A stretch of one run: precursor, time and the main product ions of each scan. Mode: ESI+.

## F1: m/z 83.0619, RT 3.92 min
81.5280(53)
72.7056(39)
72.0284(99)
70.3345(47)
69.5062(43)
60.0998(43)
56.0501(100)
51.0283(36)
50.6207(43)

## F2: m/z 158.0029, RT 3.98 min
158.0033(5)
139.9633(6)
129.9793(11)
125.0029(100)
111.9688(41)
106.9924(68)
97.0081(18)
95.9740(6)
88.9529(2)
78.9977(11)
70.9425(7)
54.9476(2)

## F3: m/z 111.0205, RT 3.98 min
97.0100(16)
88.0048(100)
83.0612(4)
79.0186(8)
78.9996(10)
56.9655(5)
55.0550(2)

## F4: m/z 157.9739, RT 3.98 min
157.9740(5)
139.9635(6)
129.9793(9)
125.0029(100)
111.9688(46)
106.9924(76)
97.0082(18)
95.9740(8)
88.9530(2)
78.9977(10)
70.9425(5)
54.9476(2)

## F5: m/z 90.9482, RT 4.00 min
90.9480(3)
88.0236(3)
79.0185(24)
73.0475(8)
72.9378(7)
70.0133(10)
61.0079(2)
56.9655(100)

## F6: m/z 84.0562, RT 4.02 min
84.0562(100)
75.9616(3)
72.0286(5)
65.9885(4)
65.8878(3)
56.0503(8)

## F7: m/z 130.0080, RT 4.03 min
130.0080(8)
125.0026(4)
120.0239(26)
102.0222(4)
102.0135(6)
97.0082(100)
88.9907(2)
88.9532(4)
85.0293(2)
84.0119(4)
78.9977(38)
68.9527(4)
60.9871(6)

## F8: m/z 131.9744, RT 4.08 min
131.9747(3)
123.0496(3)
122.0195(100)
104.0092(10)
99.0038(39)
97.0080(5)
90.9038(13)
86.0971(7)
86.0604(4)
80.9935(8)
60.9871(3)

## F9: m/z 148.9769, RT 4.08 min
129.0684(25)
122.0877(28)
121.0288(60)
89.9802(29)
84.9603(100)
73.0577(27)

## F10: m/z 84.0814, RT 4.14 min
84.0813(100)
72.0282(22)
67.0548(22)
56.0501(49)
53.0029(23)

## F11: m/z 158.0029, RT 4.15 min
158.0027(5)
139.9634(5)
129.9791(12)
125.0028(100)
111.9688(47)
106.9924(74)
97.0081(20)
95.9740(7)
88.9529(4)
78.9977(14)
70.9424(6)
54.9476(3)

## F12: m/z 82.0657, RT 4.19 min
82.0657(21)
80.0583(6)
71.0299(37)
68.9976(4)
67.9900(13)
65.0268(3)
64.9767(4)
63.0372(4)
62.0245(16)
55.0550(3)
53.9982(18)
53.0030(100)

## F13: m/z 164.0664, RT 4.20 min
146.0301(9)
135.9453(3)
128.0196(3)
122.0196(100)
121.9664(4)
119.9755(19)
118.9677(11)
118.9429(2)
117.9596(5)
116.9521(7)
105.9352(3)
104.0091(7)
90.9483(3)
85.9636(3)
84.9604(7)
55.9351(4)

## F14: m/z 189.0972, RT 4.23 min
170.9633(2)
165.9627(4)
165.0608(11)
152.9531(3)
148.0517(6)
147.0504(47)
129.0399(4)
129.0204(4)
123.0141(15)
121.9730(9)
118.9493(5)
106.0043(2)
105.0037(100)
87.9941(4)
86.9933(76)
84.9602(5)
83.0861(3)
68.9828(14)

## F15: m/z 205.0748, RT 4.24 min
187.0817(10)
186.9655(6)
176.9720(2)
168.9247(2)
163.0278(15)
145.0347(5)
145.0175(3)
136.9533(29)
135.9703(3)
128.9510(3)
118.9429(31)
105.0037(3)
102.9707(11)
90.9482(10)
84.9603(100)
74.9535(7)

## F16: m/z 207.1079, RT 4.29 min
189.0972(4)
189.0434(2)
183.9813(4)
165.0610(28)
165.0336(2)
164.9078(3)
147.1167(2)
147.0504(100)
136.9532(5)
129.0397(8)
123.0140(6)
118.9427(8)
105.0037(57)
86.9933(60)
84.9603(6)
83.0860(3)
74.9533(3)
68.9829(9)

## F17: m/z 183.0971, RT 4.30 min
164.9703(2)
159.9693(21)
141.9587(33)
131.9744(15)
113.9640(87)
99.0037(100)
97.9693(17)
90.9482(3)
80.9933(10)
72.9378(10)
56.9429(4)

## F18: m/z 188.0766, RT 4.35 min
165.0607(18)
164.0404(8)
147.0504(88)
146.0299(57)
141.9585(4)
129.0398(6)
128.0196(100)
123.0139(7)
119.9755(5)
118.0352(13)
113.9641(11)
110.0092(24)
105.0037(71)
100.0246(9)
86.9933(61)
86.9564(7)
82.0144(6)
68.9828(9)

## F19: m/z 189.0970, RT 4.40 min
165.0608(12)
148.0515(2)
147.0504(48)
129.0396(3)
129.0203(2)
123.0142(13)
121.9729(4)
105.0037(100)
86.9933(65)
68.9828(9)

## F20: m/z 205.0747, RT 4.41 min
187.0818(5)
163.0278(13)
145.0345(3)
145.0173(4)
136.9533(15)
118.9429(17)
102.9707(10)
90.9482(5)
84.9603(100)
74.9535(4)

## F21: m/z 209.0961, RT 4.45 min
209.0951(37)
192.0688(60)
191.0849(16)
173.0742(24)
167.0556(15)
163.0279(39)
149.0478(24)
145.0173(12)
125.0029(100)
120.0478(13)
107.0013(14)
106.9923(53)
97.0081(38)
88.9908(11)
88.9531(13)
84.9603(97)
78.9976(17)
72.0450(21)

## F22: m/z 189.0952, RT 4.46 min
166.0624(14)
149.0477(23)
148.0510(50)
148.0273(16)
147.0503(17)
143.9970(21)
130.0168(24)
125.9864(24)
124.0149(15)
107.0011(15)
106.0044(100)
105.0037(57)
88.9907(22)
88.9532(37)
87.9940(82)
86.9934(38)
84.9603(100)
69.9835(17)

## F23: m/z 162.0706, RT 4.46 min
144.1387(3)
143.9970(11)
132.9671(3)
125.9865(9)
120.0239(14)
117.9801(16)
116.9723(9)
115.9646(4)
114.9566(7)
102.9707(11)
102.0135(2)
97.0082(5)
84.9603(100)

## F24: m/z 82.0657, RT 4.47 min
82.0657(15)
80.0580(11)
78.0092(7)
73.9828(4)
68.0458(6)
67.9898(14)
57.0014(5)
53.9981(16)
53.0029(100)

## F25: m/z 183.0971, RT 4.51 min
164.9696(2)
159.9693(22)
141.9587(31)
131.9744(17)
113.9640(76)
99.0037(100)
97.9692(13)
90.9483(3)
80.9933(9)
72.9378(7)
56.9429(3)

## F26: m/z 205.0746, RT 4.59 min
187.0816(7)
163.0278(15)
145.0347(4)
145.0172(4)
136.9533(19)
118.9429(20)
105.0036(3)
102.9707(11)
90.9483(6)
84.9603(100)
74.9535(4)

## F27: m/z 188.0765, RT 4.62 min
165.0611(20)
164.0403(5)
147.0504(71)
146.0298(55)
129.0397(5)
128.0196(100)
123.0142(9)
120.9756(4)
119.9758(4)
118.0351(11)
113.9642(12)
110.0091(26)
105.0037(64)
100.0248(12)
97.9694(5)
86.9933(54)
86.9564(7)
68.9829(8)

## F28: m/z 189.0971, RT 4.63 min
165.0609(11)
147.0504(48)
129.0398(3)
123.0142(15)
121.9729(5)
118.9495(2)
105.0037(100)
86.9933(66)
68.9828(11)

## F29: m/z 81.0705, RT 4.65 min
81.0705(100)
79.0549(59)
66.0471(3)
65.0393(3)
53.0394(10)

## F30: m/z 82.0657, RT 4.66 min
82.0658(14)
80.0583(10)
67.9900(17)
53.9982(17)
53.0030(100)

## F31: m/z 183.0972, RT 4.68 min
164.9701(4)
159.9693(24)
141.9587(32)
131.9744(16)
113.9640(84)
99.0038(100)
97.9693(17)
90.9482(2)
80.9933(8)
72.9378(10)
56.9430(3)

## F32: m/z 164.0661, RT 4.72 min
146.0298(14)
135.9703(2)
135.9458(3)
134.9626(3)
128.0193(3)
122.0195(100)
121.9664(6)
119.9754(21)
118.9677(10)
118.9426(3)
117.9595(7)
116.9520(9)
104.0091(9)
86.9644(2)
85.9637(9)
84.9603(29)
55.9351(3)

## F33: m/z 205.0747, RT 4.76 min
187.0818(9)
186.9652(2)
163.0279(13)
145.0345(4)
145.0175(3)
136.9533(22)
118.9429(26)
105.0038(4)
102.9706(9)
90.9482(8)
84.9603(100)
74.9534(5)

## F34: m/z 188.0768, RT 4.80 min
165.0608(22)
164.0401(4)
147.0503(77)
146.0357(8)
146.0299(43)
129.0396(7)
128.0195(100)
123.0138(6)
120.9754(7)
118.0352(8)
116.9519(6)
113.9640(14)
110.0091(33)
105.0037(69)
100.0249(12)
86.9932(62)
82.0145(4)
68.9828(15)

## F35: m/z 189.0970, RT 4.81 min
165.9627(3)
165.0610(12)
148.0512(2)
147.0503(47)
129.0400(3)
129.0204(3)
123.0140(15)
121.9730(6)
118.9494(2)
106.0045(2)
105.0037(100)
87.9940(3)
86.9933(70)
84.9604(2)
83.0861(3)
68.9828(15)

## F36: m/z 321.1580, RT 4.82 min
278.2082(5)
257.2482(5)
254.9401(5)
221.0697(52)
203.0590(100)
194.9437(11)
165.8208(4)
128.9864(6)
102.0183(5)
85.9993(4)
84.9602(7)

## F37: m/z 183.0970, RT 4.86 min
164.9703(4)
159.9693(29)
141.9587(37)
131.9744(20)
113.9640(100)
99.0038(86)
97.9692(18)
97.0081(3)
90.9482(3)
84.9602(2)
80.9933(8)
72.9378(11)
56.9429(5)

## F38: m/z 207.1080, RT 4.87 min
189.0967(5)
189.0791(6)
189.0435(4)
183.9815(3)
165.0609(31)
161.0118(6)
147.0503(100)
143.1273(3)
136.9530(8)
129.0399(11)
123.0139(13)
118.9428(11)
105.0037(59)
95.0370(3)
86.9933(60)
84.9602(8)
83.0860(4)
68.9829(9)

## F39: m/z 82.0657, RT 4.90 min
82.0657(18)
80.0583(10)
78.0092(6)
73.9113(6)
67.9899(14)
53.9982(23)
53.0029(100)

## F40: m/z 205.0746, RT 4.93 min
187.0817(19)
186.9648(5)
186.9351(3)
163.0278(15)
162.9680(2)
145.0347(6)
145.0169(5)
136.9533(28)
135.9699(3)
131.0188(4)
118.9429(43)
105.0035(6)
102.9707(11)
90.9482(11)
86.9932(3)
84.9603(100)
83.0860(2)
74.9534(10)

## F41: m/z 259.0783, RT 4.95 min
219.1983(3)
217.0315(10)
217.0117(6)
174.9851(100)
167.0556(2)
158.9741(3)
156.9747(19)
141.0885(3)
139.9632(7)
138.9637(3)
83.0862(2)

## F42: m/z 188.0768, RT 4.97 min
165.0609(17)
164.0404(4)
159.9695(5)
147.0503(71)
146.0356(5)
146.0298(30)
141.9585(5)
129.0399(7)
128.0195(100)
123.0141(7)
113.9641(14)
110.0089(22)
105.0036(65)
100.0248(9)
97.9692(4)
86.9933(56)
82.0145(5)
68.9829(10)

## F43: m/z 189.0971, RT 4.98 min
165.0609(15)
148.0511(3)
147.0504(58)
129.0399(3)
129.0203(5)
128.0195(2)
123.0143(14)
121.9732(8)
120.9652(4)
118.9494(4)
105.0038(100)
86.9933(73)
84.9603(2)
83.0859(2)
68.9829(12)

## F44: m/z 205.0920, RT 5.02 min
205.0920(20)
187.0817(20)
186.9652(9)
181.9503(2)
168.9249(2)
163.9403(3)
163.0276(12)
145.0347(5)
145.0171(4)
136.9532(32)
135.9700(3)
128.9507(2)
118.9429(36)
105.0036(8)
102.9709(10)
90.9483(12)
84.9603(100)
74.9534(10)

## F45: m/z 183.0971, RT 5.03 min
164.9702(6)
159.9693(28)
141.9587(40)
131.9744(20)
113.9640(100)
99.0038(70)
97.9693(19)
90.9482(5)
80.9933(6)
72.9378(11)
56.9429(4)

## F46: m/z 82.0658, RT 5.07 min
82.0656(14)
80.0581(10)
78.0091(6)
67.9900(9)
53.9981(14)
53.0029(100)
52.9804(5)

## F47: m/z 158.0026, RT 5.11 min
139.9634(14)
132.9798(9)
129.9794(18)
128.0008(10)
127.9806(9)
125.9853(15)
125.0028(61)
117.0227(6)
115.9642(17)
111.9688(100)
106.9924(52)
97.0081(9)
95.9740(19)
88.9530(8)
78.9977(8)
70.9426(12)
56.9655(8)
55.9352(6)

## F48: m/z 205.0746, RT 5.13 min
187.0817(26)
186.9649(9)
181.9512(4)
176.9723(4)
163.9404(7)
163.0277(14)
145.0347(6)
136.9532(37)
135.9703(4)
131.0186(4)
128.9507(6)
118.9429(39)
116.9634(4)
105.0037(6)
102.9706(10)
90.9482(13)
84.9603(100)
74.9534(12)

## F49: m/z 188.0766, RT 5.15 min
165.0609(23)
147.0504(80)
146.0298(40)
141.9586(10)
129.0400(8)
128.0195(100)
120.9751(8)
119.9751(6)
118.0349(7)
113.9641(38)
110.0090(25)
105.0037(72)
100.0246(10)
97.9692(5)
86.9932(67)
86.9563(6)
82.0142(7)
68.9828(10)

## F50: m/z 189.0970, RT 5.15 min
166.0623(2)
165.0609(14)
152.9525(3)
148.0512(3)
147.0503(46)
129.0399(2)
129.0201(7)
123.0142(15)
121.9730(9)
120.9654(4)
118.9495(5)
106.0044(4)
105.0038(100)
87.9941(3)
86.9933(61)
84.9602(2)
83.0862(2)
68.9828(9)

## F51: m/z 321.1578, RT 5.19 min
302.8831(6)
231.2114(6)
221.0697(76)
217.9475(8)
203.0591(100)
199.1782(5)
194.9429(11)
128.9862(5)
84.9604(10)
80.0970(5)
58.0461(5)
54.0762(6)

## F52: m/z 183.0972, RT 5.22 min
164.9702(5)
159.9693(26)
141.9587(36)
131.9745(21)
113.9640(100)
99.0038(51)
97.9693(23)
90.9482(4)
80.9932(5)
72.9377(10)
56.9429(5)

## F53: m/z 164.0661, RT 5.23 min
146.0294(10)
134.9621(4)
128.0193(2)
122.0195(100)
121.9662(5)
119.9755(24)
118.9677(16)
117.9597(7)
116.9520(7)
105.9351(3)
104.0090(7)
101.9649(2)
85.9637(6)
84.9603(18)
55.9350(6)

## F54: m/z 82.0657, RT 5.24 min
82.0658(14)
80.0582(8)
80.0439(4)
78.0093(7)
67.9899(9)
53.9981(22)
53.0029(100)

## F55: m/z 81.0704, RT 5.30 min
81.0705(100)
79.0549(64)
69.8932(3)
66.0470(3)
53.0393(11)

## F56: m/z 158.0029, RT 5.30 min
139.9632(14)
132.9796(7)
129.9791(23)
128.0010(5)
127.9802(6)
125.9852(12)
125.0028(78)
115.9643(11)
113.9637(6)
111.9688(100)
106.9924(54)
97.0079(9)
95.9739(19)
88.9528(6)
78.9976(7)
70.9424(13)
56.9654(11)
54.9476(9)

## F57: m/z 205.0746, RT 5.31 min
187.0816(41)
186.9648(15)
181.9505(4)
163.9399(14)
163.0278(15)
145.0343(6)
136.9532(45)
131.0190(7)
128.9508(6)
118.9429(66)
105.0036(11)
102.9706(11)
90.9771(5)
90.9483(16)
86.9932(7)
84.9603(100)
83.0860(4)
74.9534(13)

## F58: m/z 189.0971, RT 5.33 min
170.9634(5)
166.0011(4)
165.9626(6)
165.0608(12)
148.0509(10)
147.0504(45)
136.9601(5)
129.0206(9)
123.0140(11)
121.9730(17)
120.9652(5)
118.9494(5)
106.0044(6)
105.0037(100)
87.9940(5)
86.9933(79)
83.0860(4)
68.9828(18)

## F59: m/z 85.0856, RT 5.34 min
71.0736(49)
69.0705(100)
58.0658(80)
51.9156(15)

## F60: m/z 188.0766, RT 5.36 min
165.0611(24)
159.9698(12)
147.0503(89)
146.0297(32)
141.9588(10)
131.9746(9)
129.0402(12)
128.0195(100)
123.0140(8)
119.9754(7)
118.0352(8)
113.9641(48)
110.0092(28)
105.0037(72)
100.0249(9)
97.9693(10)
86.9933(68)
68.9829(10)

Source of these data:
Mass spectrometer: Q Exactive
Method: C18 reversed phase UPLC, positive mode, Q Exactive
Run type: blank
Project: Massive Cotton pos gutcontent faeces
